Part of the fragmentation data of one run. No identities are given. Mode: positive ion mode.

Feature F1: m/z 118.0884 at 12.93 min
	118.085,999
	91.947,76
	85.941,158

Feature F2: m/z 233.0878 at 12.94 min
	229.904,197
	227.962,241
	200.059,277
	182.915,299
	179.005,226
	175.062,182
	166.903,190
	108.042,248
	105.031,999
	85.098,211

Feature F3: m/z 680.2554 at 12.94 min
	659.109,38
	632.929,53
	474.988,37
	404.034,49
	366.136,177
	365.136,999
	359.240,40
	338.107,128
	337.102,538
	105.034,62

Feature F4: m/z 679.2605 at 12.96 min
	638.967,53
	589.693,43
	475.658,43
	468.738,49
	367.162,43
	366.143,261
	365.138,999
	338.103,87
	337.101,606
	164.081,60

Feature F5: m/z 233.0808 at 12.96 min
	228.970,309
	218.068,484
	215.022,453
	209.945,556
	209.015,340
	197.009,999
	165.095,350
	163.082,371
	160.975,298
	105.034,957

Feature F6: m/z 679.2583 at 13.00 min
	671.043,34
	635.463,38
	481.745,39
	367.144,65
	366.140,141
	365.136,999
	365.061,41
	365.011,32
	338.109,147
	337.103,483

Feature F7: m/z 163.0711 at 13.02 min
	163.075,999
	143.962,68
	139.971,92
	136.942,49
	135.984,60
	127.975,41
	106.038,64
	105.032,470

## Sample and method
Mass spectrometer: maXis
Study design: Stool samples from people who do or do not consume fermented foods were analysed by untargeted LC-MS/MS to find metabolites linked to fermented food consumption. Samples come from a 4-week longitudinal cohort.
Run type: blank
Project: Danone fermentation study
Keywords: fecal, fermentation, fermented foods
